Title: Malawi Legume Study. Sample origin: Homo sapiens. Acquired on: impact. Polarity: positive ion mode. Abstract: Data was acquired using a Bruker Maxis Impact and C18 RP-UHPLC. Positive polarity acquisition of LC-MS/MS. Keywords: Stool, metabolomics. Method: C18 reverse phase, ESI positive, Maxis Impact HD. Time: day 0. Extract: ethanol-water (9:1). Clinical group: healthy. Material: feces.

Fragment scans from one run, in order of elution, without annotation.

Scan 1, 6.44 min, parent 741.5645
120.966 6
201.168 6
308.290 6
316.321 6
319.192 5
321.186 6
321.241 100
322.242 20
324.244 6
361.150 5
373.229 13
385.156 8
413.973 5
419.262 7
426.019 6
437.213 5
439.299 6
440.259 6
443.317 11
444.317 6
445.334 9
449.297 6
466.892 6
558.255 5
631.192 5
668.246 7
677.328 6
698.246 7

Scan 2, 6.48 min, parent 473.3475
89.056 7
115.048 7
130.038 8
139.075 5
142.080 5
145.126 7
149.098 6
154.986 5
155.007 5
204.161 6
217.069 6
294.721 5
299.191 6
299.263 55
300.268 12
322.655 6
354.207 5
355.216 19
373.215 5
379.229 11
383.986 5
423.776 6
426.039 5
433.236 7
453.253 10
459.347 6
471.340 11
473.349 100

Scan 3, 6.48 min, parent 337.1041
105.068 3
111.116 5
125.021 3
155.040 5
161.048 3
180.115 3
187.064 3
200.205 3
203.180 2
229.111 3
235.120 3
237.137 2
246.227 4
253.267 6
264.267 3
265.254 3
289.167 3
299.255 5
318.237 21
318.327 3
318.739 12
319.234 4
325.202 3
327.244 4
327.745 5
334.779 4
335.219 4
337.105 100

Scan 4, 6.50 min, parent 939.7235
343.224 100
344.228 19
345.230 2
355.216 2
356.220 3
373.232 2
636.463 4
637.462 4
641.474 24
642.478 10

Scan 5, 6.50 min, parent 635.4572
321.242 17
337.107 26
337.212 15
338.114 6
338.214 5
343.223 2
355.217 99
356.224 18
357.225 4
359.210 3
373.228 65
374.233 23
375.235 3
635.459 100

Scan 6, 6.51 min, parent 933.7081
337.207 6
343.223 27
355.217 32
356.220 7
373.227 23
374.232 6
635.457 100
636.461 38
637.464 10
639.451 2
641.475 6

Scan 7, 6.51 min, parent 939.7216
321.242 3
343.224 100
344.227 18
345.230 2
355.217 5
356.223 3
373.227 2
635.453 2
636.461 6
637.464 4
639.446 3
641.475 27
642.478 10
643.477 2

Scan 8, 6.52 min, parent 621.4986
243.942 3
245.939 4
247.935 2
269.938 2
321.242 100
322.245 19
323.248 3
331.955 3
351.958 2
393.972 4
413.977 3
455.990 3
475.997 2
477.987 3
540.004 7
558.018 3

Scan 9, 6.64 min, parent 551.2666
113.879 1
391.192 2
393.179 1
393.214 3
406.169 1
407.188 1
407.223 2
408.229 2
409.235 2
421.205 2
423.255 1
435.228 2
436.237 3
450.239 1
451.251 2
463.218 3
465.239 1
480.232 1
494.232 1
495.281 4
496.288 2
508.244 2
509.237 1
523.272 12
524.276 4
525.290 1
536.259 1
551.268 100

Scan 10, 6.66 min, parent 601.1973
468.101 9
469.138 38
470.147 23
471.121 19
472.142 16
473.140 26
474.142 12
483.156 16
484.153 18
485.174 10
486.161 13
487.147 11
488.154 9
497.160 17
499.171 19
501.172 14
503.178 9
553.196 8
570.160 18
571.161 10
571.207 44
572.205 14
573.200 29
574.205 19
575.200 22
576.212 11
599.197 100
601.195 64

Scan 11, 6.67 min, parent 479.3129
75.034 5
105.105 6
118.007 8
149.058 5
156.074 5
184.073 12
193.038 5
226.017 5
250.987 5
267.272 5
310.311 12
311.321 7
319.192 5
327.197 5
338.803 8
339.287 25
341.308 100
357.278 6
395.251 9
397.802 5
411.657 8
414.002 5
427.017 5
427.111 7
441.060 6
462.291 5
464.309 11
479.315 74

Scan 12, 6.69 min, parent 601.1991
339.291 5
469.136 20
470.142 17
471.135 16
472.137 18
473.140 13
474.133 7
483.153 13
484.152 11
485.150 8
486.147 11
497.168 7
498.161 6
499.188 6
501.181 7
555.192 6
557.189 5
570.163 9
570.199 6
571.094 5
571.206 42
572.153 6
572.208 13
573.202 20
574.211 8
575.204 15
599.200 100
601.198 90

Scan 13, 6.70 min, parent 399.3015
86.102 44
119.961 40
123.998 40
133.969 54
151.152 49
153.089 47
159.088 46
184.078 40
191.110 44
194.929 51
199.060 47
201.257 60
240.034 42
241.194 40
271.159 40
298.312 56
303.154 56
336.987 42
357.230 44
366.999 51
367.999 40
377.026 42
378.006 98
379.003 42
379.318 51
397.256 88
397.283 54
397.353 100

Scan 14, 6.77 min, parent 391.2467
95.085 6
105.072 6
109.103 6
119.087 8
123.076 5
135.116 7
144.095 7
153.000 7
165.088 6
171.117 6
181.101 6
200.150 5
220.138 6
227.190 6
253.162 5
255.173 5
265.095 6
268.109 6
285.173 9
293.183 6
317.143 8
317.184 5
321.305 5
329.201 7
330.203 11
371.299 6
389.350 6
391.247 100

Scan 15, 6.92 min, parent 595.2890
83.085 7
151.073 6
151.113 7
153.087 5
255.138 6
268.973 6
271.140 6
271.243 6
313.137 6
345.173 6
389.969 7
397.154 7
435.250 6
435.366 11
447.213 7
447.253 7
450.240 8
463.268 7
491.024 8
533.486 9
535.288 12
537.268 6
544.210 7
564.455 8
567.184 6
567.293 11
593.280 10
595.292 100

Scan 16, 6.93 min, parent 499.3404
83.083 9
88.040 6
98.981 7
123.116 7
124.988 6
165.056 7
173.095 7
177.110 7
221.985 8
227.957 7
250.201 8
288.923 7
290.161 7
305.216 8
313.272 8
325.281 8
378.865 11
392.232 7
397.188 7
397.277 18
399.291 7
432.298 7
432.833 8
435.336 7
466.200 8
497.278 13
497.326 9
499.339 100

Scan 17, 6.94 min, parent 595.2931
391.190 3
419.229 2
420.228 2
433.199 6
435.260 4
447.222 6
448.230 5
449.233 2
461.242 2
462.242 3
463.245 2
464.240 2
475.252 2
479.247 2
491.292 1
494.266 2
505.225 2
507.240 2
520.241 2
521.251 4
535.272 15
536.275 6
566.256 2
567.287 1
580.269 3
581.285 2
593.275 6
595.294 100

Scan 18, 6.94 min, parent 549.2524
184.069 4
196.865 4
215.119 4
300.124 5
341.310 5
391.190 4
405.199 4
413.094 4
420.240 8
421.234 6
433.210 6
434.201 5
447.219 8
449.236 6
450.231 5
461.199 4
461.914 4
464.218 5
476.252 5
476.540 4
493.265 9
521.260 22
522.264 7
523.273 4
529.397 7
546.364 7
547.276 5
549.251 100

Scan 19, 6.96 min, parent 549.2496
132.823 3
280.954 2
405.204 4
406.217 4
408.249 3
419.181 3
419.220 8
420.189 3
420.220 3
421.233 4
433.207 8
434.221 2
434.249 3
435.205 4
447.222 5
449.241 3
460.244 3
461.198 6
461.302 3
476.212 3
478.235 2
493.260 6
494.265 4
521.260 13
522.261 3
523.267 3
536.246 2
549.252 100

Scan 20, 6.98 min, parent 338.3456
76.077 14
83.048 15
83.084 14
95.086 17
97.101 19
111.082 20
111.119 19
120.094 27
121.106 18
128.112 17
135.116 15
142.124 18
152.050 15
166.942 21
177.124 15
209.084 15
233.979 27
238.999 16
255.122 14
277.214 25
287.212 14
295.194 14
311.196 16
321.318 27
329.199 15
330.211 21
336.254 14
338.347 100

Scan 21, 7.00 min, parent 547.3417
367.194 16
391.190 11
392.201 18
393.210 35
394.221 22
407.229 32
408.233 28
419.194 12
420.195 11
421.208 25
421.236 36
422.204 27
422.258 20
423.260 56
424.259 17
435.217 59
436.220 12
445.199 11
449.229 22
450.233 18
461.261 16
463.213 52
477.231 22
495.277 16
508.238 12
523.275 100
524.278 25
547.336 50

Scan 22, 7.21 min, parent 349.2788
93.068 11
119.082 10
121.101 12
137.966 9
151.098 11
157.086 7
165.127 12
179.144 60
180.080 6
180.147 9
180.931 7
181.132 12
184.058 12
184.073 18
191.177 10
223.015 7
228.060 10
250.150 13
261.189 9
271.931 7
293.209 11
294.185 8
303.248 9
314.030 10
320.154 7
325.677 14
332.275 8
349.274 100

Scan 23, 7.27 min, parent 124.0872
93.948 4
124.087 100

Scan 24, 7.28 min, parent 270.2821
82.073 8
112.994 5
130.120 7
156.013 8
217.201 5
228.170 5
229.186 9
251.230 8
268.260 7
270.280 100

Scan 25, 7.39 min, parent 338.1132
99.077 15
135.001 11
143.077 14
154.115 12
164.927 12
189.127 17
207.217 11
255.117 15
258.914 9
279.312 13
291.197 11
295.134 10
296.296 11
297.235 13
322.285 11
338.111 100

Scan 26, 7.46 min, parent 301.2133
82.075 1
84.094 1
85.100 1
89.059 2
90.065 1
98.105 1
103.075 1
112.115 1
133.103 1
140.151 1
158.160 1
173.178 1
239.240 1
240.241 7
241.244 1
249.074 1
257.245 1
257.271 1
258.206 1
258.252 14
259.255 2
260.251 1
275.257 1
276.261 6
277.276 1
299.253 1
299.279 1
301.213 100

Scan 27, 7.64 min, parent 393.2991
79.056 2
81.067 3
133.116 2
181.079 2
190.068 3
196.146 3
227.194 3
241.183 2
258.869 2
264.268 3
284.805 2
303.258 2
305.241 3
306.118 3
327.226 3
332.236 3
345.215 2
346.331 2
349.188 2
353.139 2
353.271 2
353.354 3
356.268 2
377.187 3
391.133 3
391.217 2
391.318 6
393.296 100

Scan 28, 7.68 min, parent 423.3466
80.947 4
93.067 5
97.102 5
122.106 5
163.037 6
169.161 6
176.982 5
185.052 6
195.097 5
201.102 10
205.162 5
217.941 7
228.176 6
247.191 4
297.230 5
323.189 4
339.189 4
357.192 5
358.114 5
364.135 5
365.229 4
385.076 5
394.314 4
402.772 7
420.816 7
421.230 11
421.301 5
423.341 100

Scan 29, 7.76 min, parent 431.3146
85.028 4
117.059 6
121.099 4
150.095 4
151.075 18
171.037 5
179.144 6
190.120 5
208.094 9
236.048 5
245.223 6
280.261 4
292.172 8
354.299 5
357.194 4
409.818 4
412.296 5
414.380 4
416.258 4
429.297 11
431.315 100

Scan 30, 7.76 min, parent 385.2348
118.087 22
124.071 6
147.117 5
153.050 10
161.131 11
162.057 7
189.067 7
204.094 9
215.064 9
236.091 6
237.002 9
240.276 9
243.210 14
253.201 8
294.084 8
303.299 8
321.188 7
321.315 5
338.346 22
364.265 8
368.218 10
383.157 9
383.260 11
383.314 6
385.239 100

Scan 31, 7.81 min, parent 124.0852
115.961 7
116.970 3
124.086 100

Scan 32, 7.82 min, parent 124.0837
106.911 5
107.056 5
119.032 5
124.087 100

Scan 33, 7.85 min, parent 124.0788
83.061 74
102.957 83
116.967 83
122.088 100

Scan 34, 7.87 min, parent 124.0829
116.968 100

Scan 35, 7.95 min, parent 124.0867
83.061 3
124.088 100

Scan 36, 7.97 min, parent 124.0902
81.074 4
82.067 4
83.063 4
124.087 100

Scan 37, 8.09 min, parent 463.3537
85.105 35
115.036 38
131.000 26
140.983 29
146.911 50
176.989 71
184.990 33
189.010 100
199.061 39
199.127 32
237.066 35
256.716 27
279.201 32
292.186 30
299.247 33
307.137 30
309.292 27
345.248 27
377.236 58
393.282 39
395.237 47
402.251 51
417.469 47
423.334 41
441.157 27
443.380 44
446.355 29
461.252 45

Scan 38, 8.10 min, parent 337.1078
170.046 1
213.873 1
219.140 2
219.176 1
226.136 2
235.167 1
263.831 1
275.209 2
277.238 2
289.104 1
297.245 1
297.696 2
298.310 6
309.897 2
318.208 1
321.306 1
335.144 2
335.223 4
335.295 1
337.105 100

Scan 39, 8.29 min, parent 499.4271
123.037 2
140.068 2
184.888 2
192.999 1
194.146 2
196.125 2
207.150 2
210.133 2
217.171 1
284.817 2
331.230 2
385.303 3
386.387 3
403.815 2
434.684 2
437.367 2
438.391 3
439.422 2
444.731 2
451.410 12
479.377 2
481.416 7
482.415 3
483.428 3
486.414 4
487.424 2
497.367 2
499.425 100

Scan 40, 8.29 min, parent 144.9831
102.067 4
121.966 100
131.964 12
134.981 4
144.982 22

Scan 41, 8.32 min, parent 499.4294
80.949 3
90.976 2
148.009 3
152.104 3
162.899 3
184.876 2
184.891 3
186.125 2
188.071 3
193.082 3
226.955 4
284.819 3
294.893 2
303.823 4
323.243 3
353.094 3
357.138 3
362.925 2
397.808 3
429.438 2
451.411 3
458.333 3
468.841 2
482.405 5
496.343 3
497.349 3
497.408 4
499.425 100

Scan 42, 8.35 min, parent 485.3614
80.940 6
81.068 10
90.979 10
124.941 6
149.134 10
152.987 6
166.924 9
214.211 7
217.144 6
228.240 7
245.847 10
256.256 10
265.024 7
299.268 7
311.150 7
313.213 6
313.277 19
342.209 9
368.807 10
369.276 6
370.801 6
372.784 7
418.799 7
482.419 8
482.454 7
483.291 7
483.359 19
485.360 100

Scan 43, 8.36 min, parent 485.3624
80.947 8
85.094 11
107.968 7
139.099 10
162.107 9
175.991 6
184.898 7
190.902 6
208.861 7
239.237 7
284.113 8
284.284 7
284.818 7
288.236 7
290.892 6
311.827 7
317.195 8
343.135 10
351.350 8
361.228 10
420.808 7
428.248 6
436.956 6
482.277 8
482.397 6
483.342 13
483.399 7
485.357 100

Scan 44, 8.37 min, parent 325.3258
133.976 5
158.965 5
184.897 6
190.881 6
215.124 5
223.128 5
230.874 5
232.862 4
240.858 5
256.893 5
266.277 4
279.905 9
284.294 100
285.299 22
302.819 4
309.272 5

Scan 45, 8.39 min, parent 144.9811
85.028 5
116.972 4
119.971 4
121.966 100
122.017 6
123.963 5
131.951 6
134.973 4
135.995 4
144.984 55

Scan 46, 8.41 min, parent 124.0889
82.067 1
83.059 1
97.073 1
107.066 1
115.963 1
120.926 1
124.087 100

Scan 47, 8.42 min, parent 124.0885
82.063 1
83.060 2
115.962 1
116.971 2
120.020 1
124.087 100

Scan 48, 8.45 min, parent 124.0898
85.043 3
108.062 2
115.962 4
116.973 2
124.086 100

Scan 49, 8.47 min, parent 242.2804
86.103 74
90.977 87
175.010 84
175.084 71
176.124 71
184.893 97
201.078 100
210.891 58

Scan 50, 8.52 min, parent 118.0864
112.950 6
118.085 100

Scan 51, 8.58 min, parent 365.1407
137.058 7
171.092 5
178.063 7
182.887 8
184.892 8
252.866 12
290.148 6
332.125 7
336.892 9
362.132 5
363.202 5
363.259 15
365.137 100
